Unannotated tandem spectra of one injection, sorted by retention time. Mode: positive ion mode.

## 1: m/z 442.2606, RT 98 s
230.111/100.0, 213.089/23.4, 244.127/20.8
70.070/14.6, 185.155/12.0, 173.126/7.6
232.117/7.4, 183.152/7.0, 338.060/6.8
229.149/6.4, 197.128/6.0, 205.101/6.0
171.078/5.8, 111.071/5.4, 133.058/5.4
234.170/5.4, 147.074/5.2, 185.093/5.2
231.123/5.0, 86.093/4.8, 398.116/4.8
120.003/4.6, 186.161/4.6, 227.113/4.6
329.189/4.0, 71.064/3.8, 317.089/3.8
333.063/3.8, 215.124/2.8

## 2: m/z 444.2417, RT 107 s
230.113/100.0, 244.129/64.6, 213.090/22.2
227.103/18.0, 173.129/17.3, 185.165/15.3
245.134/12.1, 70.069/9.6, 233.070/7.2
231.117/5.9, 130.053/5.7, 169.135/5.6
232.117/5.5, 187.163/5.4, 147.076/5.0
148.081/5.0, 86.093/4.7, 228.102/4.7
201.125/4.1, 198.127/3.9, 364.652/3.9
214.165/3.8, 116.073/3.7, 191.046/3.7
215.131/3.7, 308.159/3.5, 359.654/3.4
196.118/3.3, 101.070/3.1, 165.103/3.1
284.125/3.1, 442.297/3.1, 226.120/3.0
285.157/3.0, 328.151/3.0, 110.026/2.8

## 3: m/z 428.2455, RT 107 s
244.128/100.0, 147.078/16.5, 227.106/11.2
203.107/10.8, 157.131/9.5, 142.092/7.5
130.043/5.9, 293.101/5.7, 314.179/5.7
216.131/5.5, 217.111/5.5, 158.135/5.3
169.100/5.3, 233.089/5.1, 244.026/5.1
319.113/5.1, 132.108/5.0, 183.150/5.0
199.031/5.0, 123.046/4.8, 187.041/4.6
326.177/4.6, 298.154/4.4, 213.101/4.2
245.133/4.2, 247.133/4.2, 258.073/4.2
229.126/4.0, 357.289/4.0, 407.249/4.0
189.139/3.9, 215.134/3.9, 266.143/3.9
279.055/3.9, 115.083/3.7, 218.117/3.7

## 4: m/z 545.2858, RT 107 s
215.136/100.0, 230.111/80.3, 331.157/36.2
316.187/18.1, 187.105/16.5, 332.145/16.2
185.094/14.4, 235.091/11.4, 296.128/11.4
178.046/11.2, 229.106/10.3, 466.226/9.4
195.082/9.2, 231.124/9.2, 212.096/8.7
303.155/8.7, 333.133/8.2, 507.999/8.2
154.050/8.0, 200.102/7.8, 424.458/7.8
428.222/7.6, 431.155/7.6, 97.079/7.3
236.096/7.3, 245.078/7.3, 502.183/7.3
189.060/7.1, 246.072/7.1, 277.099/7.1
373.160/7.1, 179.047/6.9, 199.107/6.9
252.077/6.9, 311.125/6.9, 419.104/6.9

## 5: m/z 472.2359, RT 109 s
208.108/100.0, 229.117/46.7, 355.162/45.1
181.096/31.7, 209.099/21.9, 454.221/19.1
102.055/18.0, 70.069/17.5, 455.247/16.2
183.116/15.2, 199.106/15.0, 309.150/14.2
180.105/13.7, 244.136/11.9, 227.105/11.3
213.088/10.3, 219.032/9.5, 225.082/9.0
96.084/8.8, 211.111/8.5, 214.119/8.2
215.115/8.0, 159.090/7.7, 224.098/7.7
338.137/7.7, 116.070/7.5, 344.178/7.5
118.088/7.2, 197.132/7.2, 210.097/7.0
262.103/6.4, 115.090/6.2, 206.088/6.2
84.047/5.9, 146.055/5.9, 310.131/5.9

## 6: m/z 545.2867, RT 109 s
230.115/100.0, 215.141/83.3, 316.187/29.6
212.105/17.9, 195.073/16.4, 241.068/16.4
181.089/15.4, 332.151/15.4, 119.084/15.1
453.013/14.1, 187.111/12.6, 331.151/12.0
409.207/12.0, 307.169/11.3, 360.683/10.7
185.102/10.4, 203.079/10.4, 362.828/10.4
429.212/10.4, 103.053/10.1, 231.115/10.1
245.085/10.1, 313.164/9.7, 200.105/9.4
216.140/9.4, 244.076/9.4, 304.149/9.4
186.088/9.1, 270.172/9.1, 314.067/8.8
153.102/8.5, 384.150/8.5, 309.161/8.2
541.226/8.2, 172.113/7.9, 298.177/7.9

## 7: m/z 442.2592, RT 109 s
230.115/100.0, 244.126/75.7, 147.076/32.3
213.089/32.3, 169.133/21.4, 227.100/21.1
229.149/17.0, 231.124/15.1, 215.134/14.1
197.134/11.9, 173.129/11.7, 212.100/9.5
120.115/9.2, 214.121/9.2, 133.062/9.0
86.096/8.5, 115.090/8.5, 245.147/8.3
98.062/8.0, 270.172/7.8, 314.021/7.8
369.133/7.5, 110.083/7.3, 89.069/7.0
199.183/7.0, 267.152/7.0, 130.050/6.8
299.046/6.8, 160.016/6.6, 358.169/6.6
226.116/6.3, 310.137/6.1, 166.071/5.8
211.147/5.8, 396.161/5.8, 138.132/5.6

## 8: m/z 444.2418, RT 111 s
244.127/100.0, 230.113/88.3, 231.095/68.5
70.065/37.7, 147.073/32.2, 86.096/24.9
227.095/18.7, 271.091/18.7, 375.800/18.3
232.098/15.7, 199.102/13.9, 176.108/13.5
325.085/13.2, 335.079/13.2, 216.136/12.8
245.112/12.8, 134.057/12.1, 185.163/11.4
404.206/11.4, 132.086/11.0, 270.130/11.0
299.068/11.0, 173.128/10.6, 309.206/10.6
115.086/10.3, 71.059/9.9, 169.100/9.9
217.149/9.9, 72.084/9.2, 442.251/9.2
87.101/8.8, 235.119/8.8, 266.143/8.8
268.101/8.8, 269.177/8.8, 185.093/8.4

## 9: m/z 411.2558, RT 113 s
213.122/100.0, 171.150/27.3, 244.123/22.4
147.074/11.9, 116.070/9.8, 214.120/8.4
227.099/7.8, 70.062/7.7, 199.142/6.5
86.099/5.7, 143.127/5.7, 243.071/5.7
280.088/5.4, 198.123/5.1, 344.347/5.0
127.087/4.8, 249.120/4.8, 152.102/4.4
236.056/4.4, 136.075/4.1, 169.128/4.1
121.032/3.8, 283.137/3.6, 312.203/3.4
359.195/3.4, 168.073/3.3, 158.103/3.1
178.059/3.1, 245.122/3.1, 253.090/3.1
105.095/3.0, 212.998/3.0, 336.077/3.0
209.100/2.8, 292.141/2.8, 129.100/2.7

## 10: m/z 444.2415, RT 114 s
244.129/100.0, 173.127/28.1, 147.073/18.7
230.106/18.1, 185.162/15.0, 245.131/14.8
213.111/13.9, 197.135/12.4, 329.179/12.4
227.100/10.0, 201.102/9.4, 231.095/8.9
215.134/7.4, 130.049/7.0, 156.071/5.9
167.116/5.5, 214.117/5.5, 300.160/5.5
246.141/5.2, 263.110/5.0, 364.128/5.0
136.071/4.8, 233.077/4.8, 254.156/4.8
148.011/4.6, 170.137/4.6, 174.126/4.4
237.125/4.4, 328.153/4.4, 169.149/4.3
195.076/4.3, 196.056/4.1, 265.145/4.1
229.145/3.9, 226.120/3.7

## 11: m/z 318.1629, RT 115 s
300.171/100.0, 227.124/65.1, 147.112/43.5
301.168/34.3, 244.163/20.9, 125.074/20.5
181.094/20.2, 130.062/19.2, 129.096/18.5
255.118/17.5, 216.135/17.1, 226.154/15.8
176.066/14.0, 197.128/12.7, 245.166/12.3
180.098/12.0, 120.080/11.6, 156.077/11.6
190.113/11.6, 158.068/11.3, 255.254/11.3
113.095/11.0, 244.026/11.0, 121.081/10.6
153.076/10.6, 170.021/10.6, 84.075/10.3
182.090/10.3, 188.079/10.3, 186.048/9.6
215.129/9.6, 217.127/9.6, 95.049/9.2
91.053/8.9, 280.120/8.9, 132.079/8.6

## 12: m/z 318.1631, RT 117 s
300.168/100.0, 227.117/45.7, 244.167/27.3
130.062/26.3, 125.067/23.7, 301.174/21.5
255.109/19.3, 120.080/15.7, 70.065/15.0
153.098/14.2, 102.091/14.0, 181.097/14.0
173.129/13.5, 203.115/10.4, 228.110/9.9
150.060/8.9, 245.104/8.7, 70.026/7.5
157.079/7.5, 183.137/7.5, 213.097/7.5
95.074/7.2, 156.074/7.0, 182.075/7.0
251.126/7.0, 132.042/6.8, 212.050/6.8
282.165/6.8, 301.763/6.5, 87.024/6.3
217.121/6.3, 241.058/6.3, 98.055/6.0
107.057/6.0, 147.108/6.0, 199.111/6.0

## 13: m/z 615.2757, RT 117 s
247.110/100.0, 369.173/25.4, 351.168/18.8
248.111/17.2, 240.126/14.5, 249.107/13.0
466.238/9.5, 150.060/8.9, 244.125/8.0
323.179/6.9, 205.092/5.9, 222.123/5.8
372.655/5.7, 363.083/5.4, 155.120/5.3
370.177/5.3, 209.101/4.7, 199.138/4.6
275.097/4.5, 358.155/4.3, 180.081/4.1
212.106/4.1, 315.163/4.1, 391.228/4.1
194.080/3.9, 181.104/3.8, 242.078/3.8
366.699/3.8, 139.092/3.6, 213.129/3.6
340.134/3.6, 484.226/3.6, 230.122/3.5
339.210/3.5, 552.207/3.5, 297.120/3.2

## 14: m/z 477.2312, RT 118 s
229.151/100.0, 214.052/49.5, 151.063/40.1
157.097/31.7, 249.085/28.5, 181.100/12.6
150.049/12.4, 230.154/11.8, 70.069/11.0
283.105/11.0, 297.059/10.2, 189.077/9.9
72.083/9.4, 168.060/9.4, 216.032/9.1
185.090/8.3, 177.108/8.1, 341.154/8.1
227.075/7.8, 355.159/7.8, 394.120/7.8
158.095/7.5, 244.096/7.5, 124.030/7.3
256.131/7.3, 328.695/7.3, 74.061/7.0
344.146/7.0, 440.215/7.0, 136.086/6.7
199.096/6.7, 271.105/6.7, 110.072/6.5
152.070/6.5, 144.059/6.2, 184.123/6.2

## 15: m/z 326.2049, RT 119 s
213.124/100.0, 116.072/44.3, 183.146/18.1
70.064/16.2, 185.166/15.9, 86.098/13.4
211.142/12.1, 229.153/8.9, 98.060/8.1
144.067/6.3, 215.139/6.0, 214.120/4.6
72.078/4.3, 236.929/4.3, 297.054/4.3
181.083/4.0, 308.141/3.8, 180.115/3.7
230.111/3.6, 221.169/3.5, 120.045/3.4
71.000/3.3, 276.208/3.3, 322.176/3.3
142.016/3.1, 190.034/3.1, 259.067/3.1
152.094/3.0, 180.038/2.9, 196.110/2.9
236.106/2.9, 267.027/2.9, 285.092/2.9
139.062/2.8, 188.920/2.8, 286.137/2.8

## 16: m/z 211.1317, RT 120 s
168.068/100.0, 197.069/56.0, 183.093/37.3
196.061/26.3, 169.077/17.8, 179.058/13.3
132.064/12.1, 114.087/9.6, 159.042/9.3
166.071/9.3, 182.083/9.0, 140.048/8.5
195.004/8.5, 98.062/8.2, 72.084/7.9
147.051/7.9, 126.019/7.6, 167.058/7.3
70.069/7.1, 86.099/6.8, 129.049/6.5
154.066/6.5, 115.056/6.2, 209.082/6.2
120.059/5.9, 180.089/5.6, 130.043/5.4

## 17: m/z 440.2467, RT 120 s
212.102/100.0, 229.153/76.4, 211.147/32.6
327.168/30.2, 183.152/24.2, 167.081/23.6
196.062/21.1, 318.169/21.1, 296.143/18.7
328.164/16.9, 213.104/16.3, 181.091/12.7
230.145/11.8, 308.159/11.8, 379.106/11.5
245.100/10.9, 247.142/10.6, 304.149/10.6
197.128/10.3, 169.133/9.4, 168.082/9.1
184.116/9.1, 244.131/9.1, 132.974/8.5
139.077/8.5, 153.063/8.5, 125.069/8.2
175.120/8.2, 231.118/8.2, 329.015/8.2
344.160/8.2, 202.127/7.9, 267.121/7.9
286.166/7.9, 363.192/7.9, 423.211/7.9

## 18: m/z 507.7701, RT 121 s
217.118/100.0, 314.172/51.4, 266.125/35.1
474.210/34.3, 363.176/25.6, 345.166/24.3
328.179/21.1, 191.082/16.0, 491.232/15.5
181.095/14.2, 346.152/11.8, 110.070/11.7
327.158/11.2, 473.224/11.0, 249.095/10.7
237.120/10.5, 218.124/10.0, 70.065/9.4
328.683/7.8, 208.103/7.7, 195.111/7.5
246.125/7.5, 476.255/7.4, 475.211/6.9
448.259/6.8, 362.191/6.8, 315.181/6.7
209.095/6.7, 364.179/6.7, 155.093/5.9
235.122/5.9, 272.135/5.7, 318.153/5.5
180.112/5.2, 447.217/5.0, 173.088/4.9

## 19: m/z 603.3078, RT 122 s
244.128/100.0, 197.128/26.5, 147.076/15.8
169.134/15.2, 245.131/12.7, 407.191/12.7
261.130/9.3, 603.314/9.2, 227.092/7.2
360.191/6.7, 457.245/6.2, 136.082/6.0
205.128/5.2, 237.116/4.8, 342.179/4.8
233.126/4.2, 361.195/4.2, 473.702/4.2
314.779/4.0, 70.063/3.9, 243.130/3.8
247.115/3.7, 505.230/3.7, 175.120/3.6
394.235/3.6, 429.239/3.6, 586.269/3.6
217.081/3.5, 479.017/3.3, 141.141/3.2
213.089/3.2, 129.093/3.1, 231.109/3.1
298.176/3.1, 420.711/3.1, 183.125/3.0

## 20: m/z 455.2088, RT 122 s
215.138/100.0, 195.079/19.8, 70.063/13.9
245.121/13.0, 169.138/12.3, 159.034/10.9
167.083/10.7, 181.097/10.7, 183.147/10.5
246.117/9.5, 180.055/9.3, 340.656/9.3
303.172/8.4, 338.178/8.4, 227.138/8.2
292.128/8.0, 112.074/7.7, 189.051/7.7
87.101/7.5, 200.154/7.5, 224.051/7.5
171.153/7.3, 209.110/7.3, 230.101/7.0
315.163/7.0, 175.112/6.8, 241.079/6.8
320.128/6.8, 321.121/6.8, 415.251/6.8
155.152/6.6, 198.131/6.6, 325.833/6.6
110.073/6.1, 211.105/6.1, 264.129/5.9

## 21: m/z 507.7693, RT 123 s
217.116/100.0, 314.170/55.6, 363.174/49.2
266.125/44.9, 474.214/35.1, 237.113/26.9
191.081/25.0, 110.070/24.9, 473.234/22.7
346.152/22.0, 155.094/21.2, 345.173/21.2
364.177/17.4, 213.120/17.0, 159.090/16.4
181.102/16.0, 209.088/14.7, 328.181/14.0
272.135/13.5, 328.675/13.5, 491.229/11.4
215.093/10.5, 235.116/10.5, 476.260/10.5
300.149/10.4, 180.112/9.9, 199.107/9.7
315.177/9.2, 173.097/9.0, 192.078/9.0
380.198/9.0, 327.152/8.9, 294.179/8.5
484.234/8.2, 244.126/8.0, 249.096/7.8

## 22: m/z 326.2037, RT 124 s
183.148/100.0, 229.154/72.9, 70.066/44.2
213.122/39.8, 208.111/38.9, 180.114/29.3
181.101/29.0, 116.070/23.5, 215.137/20.2
321.188/19.6, 276.162/19.3, 322.174/18.5
86.094/16.3, 83.062/14.1, 214.133/14.1
147.100/11.6, 152.079/11.3, 146.034/9.7
156.106/9.4, 198.132/9.4, 209.101/9.4
148.112/9.1, 230.117/9.1, 326.201/9.1
129.100/8.8, 143.044/8.8, 182.097/8.8
191.028/8.8, 218.118/8.8, 101.070/8.6
185.169/8.3, 262.082/8.3, 310.137/8.3
137.062/8.0, 210.023/8.0, 281.146/8.0

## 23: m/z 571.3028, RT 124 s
230.112/100.0, 215.138/45.5, 243.134/23.7
245.133/19.5, 197.126/19.1, 217.129/12.4
428.220/10.3, 244.136/10.1, 213.090/9.7
225.114/9.2, 231.114/8.3, 152.102/7.8
254.136/7.8, 327.168/7.8, 430.164/7.6
323.164/7.4, 301.122/7.1, 86.093/6.9
314.176/6.9, 208.112/6.7, 342.210/6.7
166.063/6.4, 242.079/6.4, 277.142/6.4
72.073/6.2, 199.066/6.2, 211.105/6.2
262.123/6.0, 297.164/6.0, 363.144/6.0
409.246/6.0, 70.063/5.7, 226.106/5.7
229.111/5.7, 246.102/5.7, 284.128/5.7

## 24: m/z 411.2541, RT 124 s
213.121/100.0, 171.153/14.0, 214.128/13.0
298.165/8.4, 110.073/7.8, 116.072/7.6
215.135/6.5, 172.147/6.3, 297.131/6.2
197.129/6.0, 381.693/5.9, 314.666/5.7
236.135/5.6, 70.063/5.4, 117.068/5.4
345.105/4.8, 226.001/4.6, 137.040/4.4
265.118/4.4, 295.190/4.4, 367.701/4.4
166.063/4.3, 153.108/4.1, 195.147/4.0
199.152/3.8, 123.102/3.6, 302.151/3.6
408.215/3.6, 209.146/3.5, 336.141/3.5
397.125/3.5, 136.072/3.3, 193.131/3.3
216.108/3.3, 119.049/3.2, 220.099/3.2

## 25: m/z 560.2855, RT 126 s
217.117/100.0, 231.097/68.0, 203.102/37.7
218.122/11.4, 245.114/10.1, 232.099/8.7
168.065/7.7, 330.204/5.6, 199.109/4.6
244.126/4.4, 169.094/4.0, 185.091/4.0
70.065/3.7, 86.095/3.3, 219.126/3.1
344.179/3.0, 233.106/2.4, 326.174/2.0
204.109/2.0, 140.065/1.9, 211.149/1.8
101.072/1.7, 283.126/1.6, 316.175/1.6
425.378/1.6, 229.123/1.6, 120.071/1.5
132.101/1.5, 159.069/1.5, 210.041/1.5
197.126/1.4, 347.193/1.4, 554.201/1.4
167.042/1.4, 170.038/1.4, 184.141/1.4

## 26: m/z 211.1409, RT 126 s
168.067/100.0, 196.062/33.1, 197.073/28.8
183.092/24.1, 154.072/20.1, 198.072/16.7
194.115/16.1, 169.064/13.9, 179.063/13.9
184.089/9.9, 91.059/9.3, 141.061/9.3
163.127/9.3, 192.105/8.7, 182.966/8.0
72.040/6.8, 158.007/6.8, 140.048/6.2
181.074/6.2, 186.075/6.2, 114.087/5.9

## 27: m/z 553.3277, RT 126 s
244.128/100.0, 211.140/27.1, 183.146/16.1
245.128/13.2, 147.070/9.9, 229.157/9.8
343.197/9.7, 212.106/9.6, 169.129/5.4
213.099/5.3, 227.104/5.3, 327.155/4.4
201.125/4.2, 130.050/4.2, 289.132/4.2
336.656/4.2, 294.161/3.4, 116.070/3.3
155.048/3.3, 232.146/3.2, 264.202/3.2
269.899/3.2, 400.256/3.2, 72.078/3.1
128.081/3.1, 231.098/3.1, 261.103/3.1
329.675/3.0, 141.099/2.9, 217.127/2.9
282.237/2.9, 197.126/2.8, 310.213/2.8
185.098/2.7, 214.023/2.7, 329.247/2.7

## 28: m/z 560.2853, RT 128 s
217.117/100.0, 231.097/84.5, 203.104/64.5
245.115/16.9, 101.070/14.7, 168.061/11.7
218.129/10.7, 140.069/10.4, 185.088/9.6
244.121/8.8, 173.087/8.6, 86.095/8.3
204.102/7.4, 269.146/7.1, 246.111/6.9
211.144/6.8, 527.695/6.8, 70.057/6.1
141.080/6.1, 199.112/6.0, 232.086/6.0
463.683/5.5, 148.055/5.3, 410.174/5.3
413.226/5.3, 132.101/5.0, 155.072/5.0
227.181/5.0, 370.959/5.0, 435.733/5.0
84.047/4.8, 258.104/4.8, 330.184/4.8
331.204/4.8, 375.145/4.8, 560.279/4.8

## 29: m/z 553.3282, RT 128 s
244.128/100.0, 211.141/22.8, 183.148/18.0
147.075/12.4, 245.131/9.8, 212.103/9.1
229.150/8.7, 227.100/8.0, 310.213/6.8
343.194/5.8, 230.104/5.2, 292.207/5.2
327.164/4.2, 266.122/3.4, 228.104/3.3
238.118/3.1, 185.171/2.6, 246.141/2.5
130.046/2.4, 440.252/2.4, 241.147/2.3
326.212/2.3, 136.064/2.2, 213.102/2.1
308.186/2.1, 195.071/1.9, 328.149/1.8
70.063/1.8, 167.142/1.8, 224.093/1.8
314.163/1.8, 407.159/1.8, 439.186/1.7
151.129/1.7, 398.103/1.7, 181.100/1.6

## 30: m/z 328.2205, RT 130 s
215.139/100.0, 229.151/41.7, 183.147/37.5
70.065/28.4, 86.094/20.8, 216.142/20.2
71.070/12.5, 169.134/12.2, 213.122/9.0
276.169/8.3, 217.146/8.1, 195.120/7.8
208.106/7.5, 230.156/6.9, 214.090/6.2
207.095/5.7, 191.064/5.6, 221.066/5.6
95.061/5.3, 141.137/5.1, 185.162/5.0
87.095/4.8, 167.091/4.8, 211.012/4.8
72.079/4.5, 100.072/4.5, 153.062/4.5
179.098/4.5, 188.053/4.5, 84.071/4.4
182.096/4.4, 97.067/4.2, 225.091/4.2
244.116/4.2, 98.061/4.1, 151.042/4.1

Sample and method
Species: Pseudomonas aeruginosa
MS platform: microTOF LC
Genotype: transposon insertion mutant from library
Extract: ethyl acetate/methanol
Strain: PA14
Data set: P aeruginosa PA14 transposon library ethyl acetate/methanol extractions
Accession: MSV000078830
